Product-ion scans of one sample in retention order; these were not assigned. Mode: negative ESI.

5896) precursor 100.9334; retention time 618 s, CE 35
100.933 999
83.931 433
80.986 65

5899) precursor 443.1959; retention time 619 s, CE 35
337.133 999
293.070 97
379.180 41
338.135 39
249.098 31

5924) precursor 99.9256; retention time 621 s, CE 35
99.925 999
87.706 185
58.998 163
61.369 163
82.422 161
54.494 157
66.821 157

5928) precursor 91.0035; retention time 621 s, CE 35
50.574 999
73.633 867
53.867 809
54.966 736
59.175 715
68.919 705
64.895 680

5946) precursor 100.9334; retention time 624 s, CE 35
100.933 999
83.931 369
51.627 68
72.593 67
96.596 65
58.559 61
86.814 57

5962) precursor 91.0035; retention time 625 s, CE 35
62.087 999
56.862 876
58.664 851
74.825 835
65.178 824

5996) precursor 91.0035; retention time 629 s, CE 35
72.405 999
60.080 956
67.838 909
58.505 903
51.159 884
52.842 874
77.086 858

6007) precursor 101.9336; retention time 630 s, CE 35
99.926 999
101.934 897
83.931 862

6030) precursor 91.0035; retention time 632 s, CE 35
50.860 999
55.933 878
61.021 860
57.484 810
55.576 791

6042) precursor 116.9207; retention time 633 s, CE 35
99.926 999
100.926 65
73.029 38

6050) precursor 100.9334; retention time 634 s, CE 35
100.933 999
83.931 430
55.914 47

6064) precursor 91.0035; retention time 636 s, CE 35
85.587 999
50.590 804
50.357 775
51.701 774
50.156 736
62.443 734

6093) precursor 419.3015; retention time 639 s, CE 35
374.245 999
283.264 720
152.996 222
96.960 138
169.880 79
406.752 77
292.048 72
368.443 67
126.949 66
59.058 65

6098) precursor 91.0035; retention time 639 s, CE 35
80.730 999
63.793 796
87.244 689
84.962 683
51.196 668
89.341 640
76.953 640

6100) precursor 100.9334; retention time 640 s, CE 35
100.933 999
83.931 500
62.093 66

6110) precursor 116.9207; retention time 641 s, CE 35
99.926 999
100.926 64
73.029 38

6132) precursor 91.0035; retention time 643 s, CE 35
62.136 999
59.378 859
52.546 784
53.812 724

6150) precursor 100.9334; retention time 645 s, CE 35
100.933 999
83.931 409
84.928 46
63.981 44

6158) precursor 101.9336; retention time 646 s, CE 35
83.931 999
101.934 697
99.926 497
84.931 453
87.004 344

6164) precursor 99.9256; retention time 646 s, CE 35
99.926 999
88.003 222
61.825 208
52.196 205
73.112 199
61.236 190
59.436 189
52.530 186
90.776 176
89.369 164

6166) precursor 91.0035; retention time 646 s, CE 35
62.494 999
89.361 927
60.001 908
52.103 861
50.887 855
58.097 855
74.577 838
55.656 837
58.500 800
61.837 789
69.314 789
63.934 777
82.296 764
71.128 742

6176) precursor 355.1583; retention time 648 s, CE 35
116.928 999
355.158 702
100.933 285
84.938 272
99.925 129
311.168 60
293.158 31

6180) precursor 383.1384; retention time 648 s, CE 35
337.133 999
293.071 80
96.960 57
365.184 43
355.324 35
102.133 34
99.103 34

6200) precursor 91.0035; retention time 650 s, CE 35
75.930 999
83.167 891

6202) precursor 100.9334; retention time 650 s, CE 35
100.933 999
83.931 389
70.968 43
58.008 39

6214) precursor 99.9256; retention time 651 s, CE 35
99.926 999
76.987 241
90.116 228

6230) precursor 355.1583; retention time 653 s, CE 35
116.928 999
355.158 675
84.938 289
100.933 266
99.926 134
311.168 65
183.013 54
113.024 52
309.171 45
85.029 45
96.960 43

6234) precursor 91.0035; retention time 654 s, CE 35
55.222 999
50.463 863
54.896 840
57.714 819
60.441 818
70.109 813
58.539 808
75.894 799
69.258 787
62.207 738
70.912 730

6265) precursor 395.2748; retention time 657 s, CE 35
96.960 999
78.959 738
227.202 603
353.305 578
330.253 402
59.014 369
381.904 298
330.859 289
113.086 276

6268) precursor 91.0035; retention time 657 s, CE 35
84.084 999
77.873 968
65.924 960
64.068 917
53.034 893
73.930 888
87.123 884
68.083 868
70.883 867
88.078 846
62.941 828
61.069 789
73.992 772
51.943 744

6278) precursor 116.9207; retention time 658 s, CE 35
99.926 999
100.926 67
73.029 31

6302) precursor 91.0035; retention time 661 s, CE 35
73.038 999
84.949 990
70.684 964
56.819 882
85.466 859
84.291 856

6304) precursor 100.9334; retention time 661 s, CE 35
100.933 999
83.931 384
51.948 44

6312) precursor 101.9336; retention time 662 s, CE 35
83.931 999
99.925 633
101.934 511
84.931 323

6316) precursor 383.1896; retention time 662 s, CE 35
116.928 999
383.189 859
100.933 308
84.938 268
99.926 200
339.199 76
98.024 63
96.960 36

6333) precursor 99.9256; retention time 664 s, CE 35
99.925 999
59.152 275
65.694 261
73.936 250
55.125 231
93.415 222
81.604 209
68.041 195

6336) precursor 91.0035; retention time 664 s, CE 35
58.082 999
68.782 921
76.305 920
78.673 915
56.956 842

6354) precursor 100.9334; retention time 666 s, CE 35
100.933 999
83.931 391
57.034 107
62.088 84
52.065 84

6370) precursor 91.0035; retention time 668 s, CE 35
65.803 999
76.553 978
61.105 946
53.823 937

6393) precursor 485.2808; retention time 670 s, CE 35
485.283 999
96.960 122
78.959 87
152.996 64
79.957 55
197.022 55
283.269 44
317.087 41
170.932 40
265.774 39
421.775 39
404.258 38
171.138 36
169.940 36
82.878 36
102.945 35
103.026 34

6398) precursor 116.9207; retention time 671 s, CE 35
99.926 999
100.926 61
73.029 42

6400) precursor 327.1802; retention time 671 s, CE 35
327.181 999
281.248 712
185.008 508
183.012 185
184.015 139
185.017 80
186.016 76
96.960 25
115.968 23
299.259 23
172.945 23
158.814 23
162.953 22

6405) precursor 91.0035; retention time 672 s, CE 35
58.459 999
61.690 943
62.451 905

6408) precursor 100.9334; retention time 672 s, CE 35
100.933 999
83.931 384
96.032 47

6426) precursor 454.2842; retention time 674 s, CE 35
257.239 999
256.236 995
255.233 813
454.286 491
96.960 379
78.959 319
152.995 167
196.037 110
198.042 60
140.011 54
197.041 52
325.184 43
98.939 40
227.201 31

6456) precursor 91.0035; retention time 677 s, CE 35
82.570 999
78.579 954
84.958 850

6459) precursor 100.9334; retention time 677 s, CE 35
100.933 999
83.931 433
88.967 58

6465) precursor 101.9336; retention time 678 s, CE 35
99.926 999
101.934 944
83.931 918
88.062 353

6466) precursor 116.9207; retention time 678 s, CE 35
99.926 999
100.926 64
73.029 33

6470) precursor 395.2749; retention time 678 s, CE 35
149.986 999
96.960 843
149.977 605
149.969 495
78.959 492
149.993 440
150.002 415
227.202 380
353.309 373
273.213 356
313.061 333
149.062 292
122.840 290
76.879 275

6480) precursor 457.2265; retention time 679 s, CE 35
100.933 999
172.954 59
457.225 49
116.928 41

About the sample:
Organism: Homo sapiens
Mass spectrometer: Thermo Fusion Tribrid Orbitrap
Study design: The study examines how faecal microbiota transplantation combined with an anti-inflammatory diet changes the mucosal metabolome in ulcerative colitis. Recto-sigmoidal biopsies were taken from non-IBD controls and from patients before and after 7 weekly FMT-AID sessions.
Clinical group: ulcerative colitis
Material: colon biopsy
Treatment: before FMT-AID
This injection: sample source: Biopsy; factor: Pre-FMT
Study: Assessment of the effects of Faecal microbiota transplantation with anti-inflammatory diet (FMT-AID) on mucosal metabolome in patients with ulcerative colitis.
